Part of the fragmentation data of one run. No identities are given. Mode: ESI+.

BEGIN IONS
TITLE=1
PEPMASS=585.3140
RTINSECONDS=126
368.174 7
385.201 13
425.200 9
439.211 7
467.206 14
468.208 6
567.313 6
568.299 7
585.317 100
END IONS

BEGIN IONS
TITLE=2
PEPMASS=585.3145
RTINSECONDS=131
368.175 4
385.201 17
386.202 4
425.198 9
439.212 7
467.206 14
468.211 4
549.295 4
585.315 100
END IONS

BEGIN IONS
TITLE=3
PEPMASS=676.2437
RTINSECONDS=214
277.023 4
294.026 4
674.249 8
676.247 100
END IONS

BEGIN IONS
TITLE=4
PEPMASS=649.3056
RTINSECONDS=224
647.294 15
649.309 100
END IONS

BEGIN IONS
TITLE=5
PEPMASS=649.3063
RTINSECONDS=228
489.186 1
507.201 1
627.333 1
631.303 2
647.294 12
649.309 100
END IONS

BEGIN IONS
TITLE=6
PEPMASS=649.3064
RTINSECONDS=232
631.295 4
647.292 58
649.308 100
END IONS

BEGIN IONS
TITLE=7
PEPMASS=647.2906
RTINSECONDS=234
627.330 2
647.294 100
END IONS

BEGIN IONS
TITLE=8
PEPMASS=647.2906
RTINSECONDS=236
629.281 2
647.293 100
END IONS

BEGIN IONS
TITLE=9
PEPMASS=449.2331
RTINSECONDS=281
167.117 11
267.132 4
389.214 5
449.235 100
END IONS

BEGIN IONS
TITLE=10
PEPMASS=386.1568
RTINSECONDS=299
173.062 18
187.040 5
198.068 35
199.071 5
201.055 23
225.055 7
239.070 9
263.070 5
281.080 33
291.064 8
309.075 100
310.078 22
311.082 5
END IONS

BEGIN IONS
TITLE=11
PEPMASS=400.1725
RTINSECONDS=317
173.062 15
187.041 6
198.068 12
201.056 15
211.076 5
225.055 8
227.035 5
235.078 7
237.093 5
239.071 21
240.076 5
253.085 6
263.071 6
265.084 6
267.064 9
281.081 20
291.065 5
309.074 100
310.079 26
353.122 4
END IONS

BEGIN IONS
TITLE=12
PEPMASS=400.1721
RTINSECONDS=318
173.063 7
187.039 7
198.067 10
201.055 12
223.076 8
227.034 6
235.074 4
237.093 6
239.071 13
253.087 5
263.071 6
267.064 7
281.082 20
282.085 7
291.064 16
309.075 100
310.078 20
311.079 5
368.150 6
END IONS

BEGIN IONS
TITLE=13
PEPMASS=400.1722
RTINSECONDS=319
173.061 9
187.039 12
198.067 12
199.075 6
201.055 12
223.074 5
225.054 9
227.033 8
235.076 6
237.092 5
239.071 22
240.073 8
253.087 12
263.068 7
265.084 5
267.065 21
281.079 25
291.065 18
309.075 100
310.077 17
353.124 5
368.147 4
END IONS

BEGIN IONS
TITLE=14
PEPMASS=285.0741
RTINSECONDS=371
145.067 5
173.062 100
174.065 12
201.056 17
END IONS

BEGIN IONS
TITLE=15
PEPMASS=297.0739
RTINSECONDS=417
145.068 7
152.065 5
173.061 100
174.065 15
185.062 6
197.061 11
201.056 41
202.060 6
211.076 15
213.056 5
223.075 6
225.055 20
251.070 4
END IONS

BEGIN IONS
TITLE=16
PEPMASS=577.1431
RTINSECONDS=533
263.068 9
281.078 100
282.082 14
293.077 5
319.058 39
320.060 6
335.088 6
577.146 6
END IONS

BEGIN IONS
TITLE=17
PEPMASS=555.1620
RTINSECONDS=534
173.062 37
174.064 5
201.056 100
202.060 21
253.086 19
256.098 4
259.097 22
271.097 9
297.075 26
298.080 5
END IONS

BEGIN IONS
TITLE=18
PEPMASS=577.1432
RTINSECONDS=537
263.068 8
265.047 5
281.078 100
282.082 19
307.056 5
319.057 32
320.060 7
577.144 5
END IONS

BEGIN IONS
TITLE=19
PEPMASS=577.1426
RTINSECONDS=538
263.067 10
265.047 7
281.078 100
282.081 18
293.079 7
307.059 4
319.057 36
320.061 8
335.086 6
577.143 9
END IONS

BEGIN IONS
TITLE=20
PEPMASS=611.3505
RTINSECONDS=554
261.111 5
299.162 100
300.165 23
301.168 4
317.171 64
318.175 11
339.152 5
END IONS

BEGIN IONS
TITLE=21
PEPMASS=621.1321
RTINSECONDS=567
265.046 8
307.057 100
308.060 15
319.057 18
320.060 5
325.068 59
326.071 11
337.067 4
361.067 15
603.126 6
621.135 30
END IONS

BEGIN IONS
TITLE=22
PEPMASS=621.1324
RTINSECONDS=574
265.046 9
307.057 100
308.061 14
319.057 25
320.059 5
325.067 60
326.071 10
337.068 8
361.067 5
621.136 17
END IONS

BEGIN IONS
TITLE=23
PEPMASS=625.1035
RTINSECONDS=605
201.057 6
285.050 26
286.052 5
307.057 11
329.039 100
329.138 5
330.040 19
331.045 5
540.006 5
560.262 22
561.263 5
576.223 11
622.026 22
END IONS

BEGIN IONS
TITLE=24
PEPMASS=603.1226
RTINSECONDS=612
265.048 10
289.046 5
306.073 6
307.057 100
308.061 17
309.062 4
319.057 16
361.067 9
561.110 4
603.125 12
END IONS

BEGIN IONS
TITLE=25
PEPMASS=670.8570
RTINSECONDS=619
226.949 6
667.856 5
668.353 4
669.341 7
670.859 100
END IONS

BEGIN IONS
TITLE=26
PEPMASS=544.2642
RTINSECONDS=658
200.953 6
541.396 13
542.254 6
542.398 5
544.266 100
END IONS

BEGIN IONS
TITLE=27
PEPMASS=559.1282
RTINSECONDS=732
207.033 5
208.034 2
209.031 2
223.064 4
224.064 3
225.044 1
225.063 1
267.000 6
268.000 4
268.998 4
269.999 1
281.051 4
282.051 3
283.048 3
284.048 1
285.009 1
286.011 1
355.070 5
356.070 5
357.067 7
358.068 2
559.130 100
END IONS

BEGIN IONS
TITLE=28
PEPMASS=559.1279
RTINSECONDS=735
191.002 1
207.033 4
208.034 2
209.032 2
210.031 1
223.065 6
224.066 3
225.060 2
267.000 5
267.999 4
268.997 4
269.996 1
281.051 6
282.051 4
283.048 4
284.050 1
285.010 1
355.069 4
356.070 5
357.068 4
358.068 2
559.130 100
END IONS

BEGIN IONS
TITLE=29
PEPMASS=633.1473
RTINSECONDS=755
207.033 3
208.034 1
209.031 1
223.065 4
224.065 1
225.062 1
266.999 6
268.000 2
268.997 2
281.051 4
282.052 2
283.049 2
284.050 1
285.010 1
341.017 3
342.019 2
343.015 2
355.069 8
356.070 5
357.068 5
358.068 1
633.150 100
END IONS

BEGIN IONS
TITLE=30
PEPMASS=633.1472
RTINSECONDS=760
207.033 7
208.036 2
209.031 3
223.064 7
224.064 2
225.063 2
226.952 2
267.000 9
267.999 3
268.998 4
281.052 11
282.053 5
283.048 4
285.009 2
341.018 5
342.017 3
343.012 4
355.069 16
356.070 11
357.068 7
358.067 3
633.149 100
END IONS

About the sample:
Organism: Streptomyces
Acquired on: Bruker maXis ESI Quadrupole TOF
Medium: YPM agar
Material: agar culture extract
Extract: methanol, solid phase extraction
MassIVE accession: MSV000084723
